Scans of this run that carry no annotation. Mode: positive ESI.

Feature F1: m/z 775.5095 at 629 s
{137.110 = 5%, 246.147 = 4%, 248.173 = 4%, 251.995 = 4%, 281.266 = 5%, 421.314 = 6%, 425.081 = 5%, 425.286 = 4%, 457.307 = 4%, 493.287 = 5%, 559.289 = 4%, 563.524 = 4%, 771.495 = 5%, 772.549 = 5%, 773.413 = 5%, 773.511 = 5%, 773.601 = 7%, 775.518 = 100%}

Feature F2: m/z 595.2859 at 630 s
{187.147 = 5%, 284.293 = 5%, 435.225 = 5%, 449.230 = 9%, 450.229 = 5%, 476.222 = 15%, 477.230 = 6%, 503.243 = 7%, 521.246 = 10%, 522.261 = 5%, 537.257 = 5%, 549.250 = 36%, 550.254 = 21%, 551.259 = 6%, 567.295 = 6%, 577.531 = 4%, 593.277 = 7%, 595.293 = 100%}

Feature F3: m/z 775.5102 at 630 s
{149.134 = 5%, 184.073 = 8%, 199.168 = 5%, 237.157 = 5%, 285.112 = 4%, 345.307 = 4%, 366.305 = 4%, 380.317 = 6%, 386.800 = 4%, 413.382 = 4%, 439.383 = 5%, 607.462 = 5%, 614.429 = 4%, 686.401 = 5%, 771.551 = 5%, 772.515 = 7%, 773.606 = 5%, 775.518 = 100%}

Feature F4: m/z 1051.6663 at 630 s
{265.142 = 8%, 311.293 = 12%, 312.297 = 7%, 565.242 = 10%, 566.246 = 12%, 598.093 = 7%, 608.307 = 7%, 615.421 = 10%, 627.167 = 9%, 666.374 = 7%, 674.474 = 7%, 835.860 = 7%, 889.406 = 7%, 1047.709 = 8%, 1048.681 = 7%, 1049.553 = 7%, 1049.745 = 11%, 1051.673 = 100%}

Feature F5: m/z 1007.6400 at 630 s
{187.160 = 6%, 207.166 = 6%, 227.204 = 13%, 273.184 = 5%, 311.295 = 15%, 331.192 = 5%, 522.244 = 6%, 565.241 = 34%, 566.246 = 11%, 607.297 = 6%, 626.169 = 6%, 648.130 = 7%, 650.129 = 5%, 985.502 = 6%, 1003.693 = 7%, 1004.686 = 8%, 1005.632 = 21%, 1007.650 = 100%}

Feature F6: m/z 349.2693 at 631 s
{95.083 = 16%, 124.074 = 8%, 137.131 = 8%, 138.072 = 8%, 147.119 = 14%, 173.133 = 9%, 179.148 = 13%, 197.135 = 7%, 223.123 = 8%, 240.183 = 8%, 251.086 = 8%, 257.183 = 10%, 279.156 = 8%, 301.229 = 8%, 305.247 = 11%, 306.276 = 30%, 316.166 = 10%, 349.271 = 100%}

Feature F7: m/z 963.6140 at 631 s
{155.076 = 6%, 161.062 = 5%, 175.075 = 7%, 189.125 = 6%, 227.195 = 5%, 311.295 = 8%, 383.779 = 5%, 463.159 = 5%, 565.242 = 47%, 566.245 = 15%, 677.449 = 5%, 685.432 = 6%, 756.302 = 5%, 960.514 = 6%, 960.566 = 6%, 960.646 = 7%, 961.611 = 16%, 963.621 = 100%}

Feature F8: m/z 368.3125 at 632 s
{105.073 = 7%, 109.111 = 6%, 114.130 = 7%, 124.082 = 6%, 130.085 = 26%, 169.162 = 6%, 176.982 = 8%, 190.166 = 9%, 200.161 = 7%, 203.148 = 6%, 229.209 = 7%, 240.239 = 7%, 322.270 = 7%, 324.284 = 7%, 326.299 = 11%, 336.289 = 12%, 366.309 = 13%, 368.316 = 100%}

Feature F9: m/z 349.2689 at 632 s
{95.086 = 5%, 117.067 = 5%, 121.102 = 5%, 151.109 = 5%, 176.155 = 8%, 223.165 = 5%, 227.181 = 8%, 240.232 = 9%, 252.234 = 7%, 259.232 = 7%, 268.257 = 6%, 280.265 = 5%, 305.172 = 7%, 306.276 = 16%, 307.282 = 8%, 316.174 = 6%, 347.175 = 6%, 349.271 = 100%}

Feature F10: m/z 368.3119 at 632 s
{119.084 = 3%, 130.085 = 19%, 133.101 = 4%, 139.113 = 4%, 236.083 = 3%, 245.271 = 3%, 260.164 = 3%, 261.111 = 4%, 280.267 = 6%, 305.231 = 3%, 308.290 = 6%, 326.305 = 6%, 327.302 = 5%, 336.287 = 6%, 350.293 = 7%, 355.207 = 3%, 366.278 = 6%, 368.315 = 100%}

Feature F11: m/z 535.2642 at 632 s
{159.109 = 6%, 185.152 = 14%, 204.140 = 8%, 432.184 = 5%, 433.200 = 11%, 435.252 = 7%, 436.260 = 8%, 447.216 = 7%, 448.220 = 5%, 461.260 = 11%, 474.240 = 8%, 490.237 = 7%, 505.259 = 8%, 506.238 = 7%, 507.270 = 14%, 508.280 = 10%, 533.253 = 100%, 535.266 = 87%}

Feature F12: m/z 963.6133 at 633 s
{161.089 = 7%, 177.115 = 7%, 195.117 = 8%, 226.115 = 7%, 311.289 = 8%, 312.292 = 8%, 535.286 = 7%, 565.243 = 14%, 566.249 = 7%, 567.364 = 7%, 586.245 = 6%, 649.130 = 6%, 851.032 = 7%, 959.679 = 7%, 960.557 = 9%, 960.669 = 14%, 961.595 = 31%, 963.620 = 100%}

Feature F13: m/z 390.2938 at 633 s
{133.095 = 7%, 149.020 = 9%, 155.083 = 5%, 255.202 = 5%, 326.212 = 6%, 329.238 = 6%, 375.303 = 12%, 375.339 = 8%, 387.282 = 19%, 388.286 = 19%, 390.297 = 100%}

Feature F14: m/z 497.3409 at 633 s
{149.101 = 6%, 155.071 = 7%, 157.098 = 6%, 160.106 = 6%, 165.129 = 5%, 209.074 = 5%, 217.123 = 4%, 239.161 = 6%, 263.069 = 4%, 311.296 = 8%, 344.077 = 7%, 363.217 = 4%, 365.202 = 7%, 464.379 = 4%, 494.312 = 5%, 495.319 = 16%, 497.343 = 100%}

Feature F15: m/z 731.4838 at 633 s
{129.054 = 5%, 131.080 = 5%, 161.125 = 6%, 195.131 = 4%, 199.165 = 5%, 203.145 = 4%, 213.168 = 6%, 315.189 = 5%, 339.290 = 4%, 344.257 = 4%, 354.870 = 4%, 416.218 = 8%, 417.221 = 5%, 565.247 = 4%, 610.417 = 4%, 623.280 = 4%, 728.563 = 5%, 731.488 = 100%}

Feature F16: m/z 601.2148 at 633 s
{262.251 = 9%, 306.271 = 9%, 398.191 = 9%, 491.265 = 11%, 503.256 = 10%, 521.243 = 12%, 522.252 = 13%, 525.192 = 9%, 528.220 = 12%, 530.529 = 10%, 537.231 = 11%, 539.205 = 12%, 557.234 = 14%, 582.459 = 10%, 583.203 = 19%, 585.216 = 10%, 599.449 = 9%, 601.217 = 100%}

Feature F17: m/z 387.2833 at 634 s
{95.088 = 4%, 103.059 = 5%, 109.106 = 3%, 219.213 = 4%, 243.083 = 4%, 248.201 = 4%, 285.302 = 4%, 286.299 = 3%, 293.280 = 4%, 339.296 = 4%, 367.333 = 5%, 369.334 = 3%, 384.318 = 4%, 385.228 = 9%, 385.266 = 5%, 385.323 = 3%, 387.286 = 100%}

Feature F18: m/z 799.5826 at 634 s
{131.084 = 4%, 165.128 = 4%, 184.072 = 7%, 239.241 = 3%, 313.271 = 8%, 314.280 = 4%, 387.284 = 5%, 390.297 = 4%, 432.229 = 4%, 519.338 = 4%, 619.442 = 5%, 620.466 = 3%, 769.576 = 7%, 770.594 = 3%, 796.373 = 4%, 796.496 = 33%, 797.505 = 14%, 799.590 = 100%}

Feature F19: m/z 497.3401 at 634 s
{111.073 = 3%, 170.999 = 2%, 180.147 = 3%, 200.141 = 3%, 209.080 = 2%, 243.096 = 2%, 255.111 = 3%, 264.180 = 2%, 335.181 = 2%, 337.164 = 2%, 339.213 = 2%, 365.186 = 3%, 367.200 = 3%, 372.236 = 3%, 461.325 = 2%, 494.315 = 4%, 495.334 = 6%, 497.345 = 100%}

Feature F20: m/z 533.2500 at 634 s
{433.234 = 5%, 434.244 = 5%, 435.253 = 8%, 436.263 = 4%, 447.217 = 8%, 459.224 = 5%, 460.228 = 13%, 461.266 = 11%, 462.272 = 4%, 473.236 = 8%, 474.236 = 10%, 475.243 = 5%, 505.253 = 12%, 507.268 = 4%, 518.226 = 4%, 531.389 = 4%, 531.413 = 4%, 533.254 = 100%}

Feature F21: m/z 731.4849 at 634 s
{117.068 = 8%, 145.100 = 6%, 199.168 = 7%, 237.115 = 5%, 344.254 = 8%, 368.320 = 7%, 416.221 = 5%, 419.321 = 6%, 473.241 = 6%, 492.294 = 6%, 524.327 = 6%, 682.394 = 5%, 711.513 = 6%, 727.535 = 6%, 728.427 = 7%, 728.546 = 8%, 729.448 = 7%, 731.490 = 100%}

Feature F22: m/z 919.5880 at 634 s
{183.144 = 4%, 184.075 = 7%, 199.172 = 4%, 213.035 = 3%, 273.131 = 3%, 322.104 = 4%, 361.199 = 4%, 366.271 = 4%, 420.199 = 4%, 443.256 = 4%, 599.373 = 8%, 675.068 = 4%, 915.576 = 4%, 915.639 = 5%, 916.417 = 4%, 916.634 = 8%, 917.572 = 14%, 919.593 = 100%}

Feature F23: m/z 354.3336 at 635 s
{95.084 = 2%, 109.100 = 2%, 111.118 = 2%, 123.117 = 3%, 131.084 = 2%, 137.131 = 1%, 268.299 = 9%, 269.300 = 5%, 282.313 = 9%, 294.316 = 4%, 295.322 = 2%, 312.286 = 2%, 312.324 = 12%, 313.327 = 4%, 322.294 = 1%, 331.309 = 1%, 352.328 = 2%, 354.337 = 100%}

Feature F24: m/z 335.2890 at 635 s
{84.083 = 8%, 167.145 = 8%, 178.162 = 8%, 224.137 = 8%, 239.139 = 10%, 295.298 = 6%, 333.243 = 5%, 333.281 = 5%, 335.290 = 100%}

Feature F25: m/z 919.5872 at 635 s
{161.127 = 3%, 227.109 = 3%, 242.984 = 3%, 311.298 = 5%, 312.297 = 4%, 313.273 = 4%, 377.137 = 3%, 465.370 = 3%, 709.359 = 3%, 723.412 = 3%, 897.061 = 3%, 915.559 = 5%, 916.472 = 3%, 916.516 = 6%, 916.566 = 3%, 916.656 = 3%, 917.575 = 16%, 919.593 = 100%}

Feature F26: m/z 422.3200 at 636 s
{105.075 = 5%, 160.128 = 6%, 165.133 = 6%, 168.102 = 6%, 173.099 = 5%, 419.331 = 7%, 420.273 = 4%, 422.324 = 100%}

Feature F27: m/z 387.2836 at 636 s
{111.115 = 7%, 117.092 = 9%, 149.139 = 8%, 171.121 = 10%, 191.143 = 6%, 241.192 = 6%, 287.120 = 11%, 293.287 = 14%, 327.244 = 9%, 367.323 = 9%, 381.739 = 11%, 384.333 = 7%, 385.231 = 37%, 387.283 = 100%}

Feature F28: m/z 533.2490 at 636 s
{121.059 = 12%, 181.120 = 9%, 251.130 = 8%, 433.231 = 11%, 434.247 = 9%, 435.258 = 19%, 436.262 = 13%, 446.244 = 9%, 447.217 = 15%, 461.230 = 9%, 474.243 = 8%, 491.239 = 8%, 505.265 = 19%, 507.269 = 18%, 530.419 = 10%, 531.381 = 12%, 531.449 = 11%, 533.251 = 100%}

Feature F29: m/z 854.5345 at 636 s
{97.100 = 4%, 137.136 = 5%, 184.075 = 8%, 227.200 = 7%, 231.161 = 4%, 305.141 = 4%, 311.291 = 7%, 393.294 = 4%, 413.985 = 4%, 438.274 = 5%, 596.799 = 5%, 641.404 = 5%, 703.750 = 4%, 824.533 = 5%, 850.550 = 4%, 851.479 = 4%, 852.598 = 4%, 854.541 = 100%}

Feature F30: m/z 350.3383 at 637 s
{109.084 = 4%, 123.041 = 4%, 124.121 = 4%, 129.898 = 4%, 135.083 = 4%, 139.110 = 3%, 151.142 = 3%, 184.167 = 7%, 212.196 = 4%, 224.204 = 3%, 226.221 = 4%, 254.258 = 4%, 268.298 = 3%, 275.215 = 4%, 282.319 = 6%, 312.322 = 5%, 348.196 = 3%, 350.342 = 100%}

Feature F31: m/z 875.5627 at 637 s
{144.102 = 3%, 184.072 = 8%, 227.205 = 3%, 311.298 = 4%, 313.270 = 4%, 399.282 = 3%, 506.362 = 4%, 538.259 = 3%, 561.233 = 3%, 592.264 = 6%, 593.273 = 12%, 594.272 = 6%, 595.278 = 3%, 709.396 = 3%, 871.557 = 6%, 872.577 = 9%, 873.568 = 20%, 875.568 = 100%}

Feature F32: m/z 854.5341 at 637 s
{131.084 = 5%, 184.070 = 9%, 205.157 = 4%, 213.174 = 4%, 218.115 = 4%, 301.211 = 5%, 311.294 = 13%, 312.300 = 5%, 336.231 = 5%, 365.255 = 4%, 390.296 = 4%, 441.168 = 5%, 673.420 = 4%, 795.546 = 4%, 824.515 = 7%, 851.466 = 4%, 852.553 = 5%, 854.538 = 100%}

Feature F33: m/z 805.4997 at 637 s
{135.117 = 9%, 182.956 = 8%, 184.073 = 30%, 223.127 = 7%, 273.183 = 8%, 313.276 = 11%, 325.097 = 10%, 329.170 = 11%, 331.184 = 12%, 416.225 = 8%, 497.307 = 21%, 498.311 = 18%, 549.271 = 17%, 677.383 = 9%, 802.489 = 9%, 803.362 = 8%, 803.485 = 21%, 805.510 = 100%}

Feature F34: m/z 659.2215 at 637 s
{349.268 = 9%, 485.173 = 7%, 486.176 = 6%, 487.183 = 5%, 499.189 = 6%, 500.198 = 6%, 519.241 = 9%, 527.212 = 5%, 528.221 = 6%, 529.221 = 7%, 536.232 = 6%, 537.205 = 10%, 555.214 = 9%, 568.249 = 6%, 572.219 = 10%, 655.299 = 10%, 657.443 = 6%, 659.226 = 100%}

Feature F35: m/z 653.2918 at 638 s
{465.227 = 12%, 466.233 = 9%, 479.240 = 5%, 480.251 = 12%, 481.259 = 4%, 503.244 = 14%, 521.256 = 6%, 531.241 = 8%, 538.251 = 5%, 549.244 = 12%, 550.253 = 4%, 565.243 = 82%, 566.247 = 32%, 567.250 = 8%, 580.269 = 4%, 605.277 = 6%, 651.314 = 20%, 653.297 = 100%}

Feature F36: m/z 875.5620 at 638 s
{133.098 = 5%, 184.071 = 4%, 267.305 = 3%, 311.292 = 5%, 312.302 = 5%, 355.267 = 3%, 422.311 = 3%, 533.250 = 7%, 534.248 = 4%, 592.267 = 4%, 593.269 = 10%, 594.276 = 6%, 775.565 = 3%, 855.536 = 3%, 871.579 = 8%, 872.584 = 6%, 873.555 = 16%, 875.569 = 100%}

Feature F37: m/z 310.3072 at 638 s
{100.076 = 3%, 109.100 = 7%, 123.114 = 6%, 125.131 = 4%, 128.102 = 3%, 137.132 = 5%, 140.994 = 3%, 151.153 = 3%, 163.143 = 3%, 193.160 = 3%, 221.224 = 3%, 249.259 = 3%, 271.263 = 6%, 277.289 = 10%, 277.341 = 3%, 295.298 = 13%, 302.814 = 3%, 310.309 = 100%}

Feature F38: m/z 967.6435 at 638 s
{173.132 = 9%, 189.121 = 5%, 199.160 = 6%, 252.193 = 4%, 311.298 = 6%, 313.276 = 6%, 337.183 = 4%, 398.266 = 5%, 453.302 = 5%, 549.481 = 5%, 841.454 = 6%, 842.466 = 4%, 962.674 = 4%, 963.486 = 7%, 963.616 = 12%, 964.627 = 8%, 965.625 = 9%, 967.651 = 100%}

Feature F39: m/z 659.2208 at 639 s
{349.273 = 19%, 485.177 = 13%, 486.157 = 8%, 519.238 = 11%, 526.181 = 17%, 528.202 = 9%, 529.232 = 12%, 537.205 = 12%, 537.217 = 16%, 557.209 = 12%, 573.226 = 9%, 574.212 = 9%, 581.188 = 14%, 655.458 = 9%, 656.304 = 9%, 657.350 = 10%, 657.450 = 14%, 659.225 = 100%}

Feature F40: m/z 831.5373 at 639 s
{131.088 = 3%, 173.128 = 5%, 184.071 = 13%, 203.180 = 4%, 224.109 = 5%, 239.047 = 3%, 256.211 = 3%, 275.147 = 3%, 332.162 = 3%, 433.293 = 4%, 519.288 = 4%, 748.472 = 3%, 814.563 = 3%, 827.489 = 3%, 828.496 = 4%, 828.602 = 5%, 829.582 = 5%, 831.543 = 100%}

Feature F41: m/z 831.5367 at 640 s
{164.071 = 3%, 169.123 = 4%, 177.127 = 4%, 184.074 = 30%, 185.077 = 4%, 243.173 = 3%, 246.112 = 3%, 341.132 = 3%, 420.325 = 3%, 422.324 = 3%, 423.332 = 4%, 539.290 = 4%, 554.271 = 3%, 587.467 = 4%, 639.355 = 3%, 829.498 = 6%, 829.540 = 10%, 831.542 = 100%}

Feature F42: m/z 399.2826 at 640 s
{143.087 = 11%, 169.097 = 13%, 191.176 = 9%, 247.247 = 10%, 253.189 = 8%, 265.250 = 39%, 266.257 = 13%, 310.306 = 12%, 311.295 = 79%, 312.296 = 22%, 319.300 = 13%, 338.305 = 11%, 352.316 = 9%, 353.329 = 9%, 354.298 = 14%, 383.329 = 9%, 396.363 = 9%, 399.286 = 100%}

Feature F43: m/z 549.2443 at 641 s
{111.081 = 3%, 133.104 = 4%, 293.128 = 5%, 381.209 = 4%, 409.204 = 5%, 410.202 = 4%, 435.180 = 4%, 437.191 = 3%, 439.208 = 3%, 460.229 = 3%, 464.221 = 8%, 465.231 = 6%, 493.264 = 5%, 506.260 = 4%, 521.251 = 4%, 522.252 = 4%, 547.333 = 3%, 549.248 = 100%}

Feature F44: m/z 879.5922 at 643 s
{124.113 = 3%, 184.071 = 5%, 227.199 = 8%, 228.226 = 3%, 311.294 = 6%, 312.302 = 4%, 439.295 = 3%, 453.306 = 3%, 463.347 = 4%, 489.306 = 3%, 521.330 = 3%, 571.376 = 4%, 875.570 = 9%, 875.655 = 8%, 876.576 = 9%, 876.655 = 5%, 877.579 = 16%, 879.597 = 100%}

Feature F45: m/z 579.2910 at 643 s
{394.228 = 12%, 447.231 = 14%, 448.201 = 11%, 450.237 = 10%, 460.222 = 17%, 461.232 = 11%, 477.221 = 14%, 506.230 = 9%, 523.295 = 14%, 533.251 = 18%, 534.266 = 17%, 549.245 = 10%, 561.296 = 9%, 562.288 = 9%, 577.281 = 21%, 577.445 = 10%, 577.522 = 13%, 579.294 = 100%}

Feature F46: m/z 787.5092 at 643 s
{105.069 = 3%, 143.095 = 5%, 175.080 = 3%, 184.076 = 4%, 206.085 = 4%, 212.049 = 3%, 311.255 = 4%, 311.295 = 6%, 313.272 = 11%, 335.268 = 4%, 337.275 = 5%, 421.254 = 4%, 471.275 = 3%, 783.432 = 4%, 784.583 = 6%, 785.591 = 3%, 785.659 = 5%, 787.517 = 100%}

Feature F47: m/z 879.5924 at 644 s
{175.082 = 5%, 184.071 = 3%, 227.199 = 2%, 264.202 = 2%, 311.292 = 2%, 312.300 = 5%, 429.051 = 2%, 453.314 = 4%, 454.314 = 2%, 538.257 = 2%, 874.619 = 2%, 875.559 = 3%, 875.644 = 6%, 876.564 = 3%, 876.648 = 3%, 877.476 = 3%, 877.584 = 11%, 879.597 = 100%}

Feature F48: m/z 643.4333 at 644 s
{107.090 = 4%, 133.096 = 5%, 137.094 = 4%, 146.118 = 5%, 147.078 = 4%, 149.094 = 4%, 175.074 = 4%, 234.180 = 4%, 236.126 = 4%, 267.094 = 4%, 349.267 = 4%, 471.287 = 7%, 498.224 = 4%, 536.280 = 4%, 630.995 = 4%, 640.286 = 4%, 641.421 = 17%, 643.437 = 100%}

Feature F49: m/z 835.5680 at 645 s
{145.975 = 2%, 184.073 = 22%, 185.079 = 4%, 227.198 = 6%, 228.197 = 2%, 311.296 = 3%, 312.293 = 3%, 333.094 = 3%, 424.339 = 3%, 453.313 = 3%, 691.364 = 2%, 831.532 = 3%, 831.569 = 4%, 831.613 = 2%, 832.556 = 6%, 832.606 = 3%, 833.562 = 12%, 835.574 = 100%}

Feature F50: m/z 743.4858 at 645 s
{134.095 = 4%, 161.109 = 4%, 175.149 = 6%, 184.073 = 5%, 227.211 = 5%, 312.297 = 5%, 314.190 = 4%, 363.323 = 4%, 379.144 = 4%, 381.137 = 4%, 461.243 = 5%, 607.291 = 4%, 668.490 = 5%, 709.465 = 5%, 739.544 = 6%, 740.533 = 6%, 741.473 = 10%, 743.489 = 100%}

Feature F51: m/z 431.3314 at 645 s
{171.137 = 73%, 172.141 = 16%, 185.153 = 5%, 199.169 = 100%, 200.172 = 19%, 370.308 = 4%}

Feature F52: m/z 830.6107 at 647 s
{133.087 = 12%, 172.139 = 12%, 184.072 = 92%, 302.181 = 15%, 311.292 = 94%, 312.295 = 29%, 313.271 = 24%, 314.268 = 15%, 508.403 = 26%, 575.255 = 17%, 587.464 = 11%, 651.436 = 15%, 827.044 = 11%, 827.478 = 13%, 827.540 = 11%, 828.576 = 15%, 828.594 = 11%, 830.616 = 100%}

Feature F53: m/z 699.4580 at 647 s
{95.088 = 7%, 325.081 = 6%, 326.087 = 7%, 343.088 = 7%, 353.074 = 9%, 359.719 = 6%, 371.086 = 16%, 372.087 = 6%, 420.142 = 6%, 421.121 = 14%, 593.271 = 30%, 594.276 = 9%, 595.275 = 9%, 643.254 = 8%, 653.442 = 6%, 664.449 = 7%, 697.496 = 8%, 699.464 = 100%}

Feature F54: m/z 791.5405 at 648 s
{95.086 = 2%, 147.114 = 3%, 159.117 = 3%, 184.073 = 9%, 227.199 = 3%, 311.294 = 4%, 312.295 = 6%, 313.272 = 4%, 346.185 = 2%, 349.181 = 2%, 351.249 = 4%, 612.426 = 3%, 787.512 = 6%, 787.588 = 2%, 788.520 = 5%, 788.587 = 3%, 789.520 = 7%, 791.548 = 100%}

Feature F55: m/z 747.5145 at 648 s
{143.092 = 4%, 161.097 = 5%, 184.071 = 8%, 205.078 = 6%, 219.104 = 4%, 313.276 = 8%, 333.287 = 4%, 346.258 = 4%, 376.215 = 5%, 409.147 = 4%, 515.245 = 4%, 729.515 = 4%, 730.515 = 4%, 743.490 = 27%, 743.564 = 6%, 744.492 = 29%, 745.502 = 18%, 747.524 = 100%}

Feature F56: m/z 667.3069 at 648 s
{151.152 = 8%, 219.128 = 9%, 243.148 = 9%, 264.176 = 8%, 313.267 = 10%, 345.085 = 9%, 503.238 = 9%, 505.220 = 13%, 521.256 = 11%, 537.251 = 12%, 565.246 = 64%, 566.248 = 38%, 567.237 = 10%, 622.281 = 10%, 663.467 = 9%, 664.425 = 13%, 665.447 = 20%, 667.307 = 100%}

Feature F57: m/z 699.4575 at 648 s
{135.113 = 7%, 161.098 = 8%, 311.074 = 10%, 325.084 = 8%, 343.102 = 7%, 344.256 = 7%, 371.094 = 7%, 403.113 = 7%, 420.135 = 10%, 421.126 = 21%, 422.128 = 7%, 593.276 = 20%, 594.272 = 9%, 595.276 = 8%, 653.298 = 10%, 697.326 = 12%, 697.503 = 9%, 699.462 = 100%}

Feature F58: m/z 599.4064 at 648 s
{124.129 = 7%, 127.116 = 6%, 147.119 = 7%, 173.096 = 10%, 177.130 = 7%, 275.195 = 8%, 313.275 = 8%, 314.277 = 6%, 325.304 = 6%, 339.289 = 8%, 341.290 = 8%, 582.459 = 7%, 596.245 = 8%, 596.284 = 9%, 597.205 = 7%, 597.286 = 6%, 597.397 = 35%, 599.414 = 100%}

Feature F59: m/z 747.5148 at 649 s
{134.097 = 3%, 161.127 = 3%, 184.072 = 4%, 219.092 = 2%, 224.107 = 2%, 227.199 = 2%, 313.280 = 3%, 344.259 = 2%, 437.238 = 2%, 464.242 = 3%, 543.406 = 2%, 588.284 = 3%, 686.385 = 3%, 729.484 = 2%, 743.487 = 7%, 744.494 = 7%, 745.499 = 8%, 747.522 = 100%}

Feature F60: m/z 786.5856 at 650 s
{184.071 = 31%, 192.070 = 11%, 200.147 = 12%, 221.155 = 12%, 311.295 = 100%, 312.297 = 25%, 313.273 = 16%, 314.281 = 14%, 415.321 = 12%, 417.223 = 15%, 458.277 = 13%, 605.472 = 12%, 783.409 = 15%, 783.544 = 12%, 783.578 = 15%, 784.581 = 20%, 784.595 = 22%, 786.591 = 82%}

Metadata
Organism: Cyanobacteria
MS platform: maXis
Preparation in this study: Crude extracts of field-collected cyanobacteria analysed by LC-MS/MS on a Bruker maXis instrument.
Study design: A crude extract library of field-collected marine cyanobacteria from Panama and the Red Sea, profiled by LC-MS/MS for natural product discovery. Each run is a different field collection, with no designed comparison between groups.
Sample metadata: material: field-collected marine cyanobacteria crude extract; method: maXis LC-MS/MS
Data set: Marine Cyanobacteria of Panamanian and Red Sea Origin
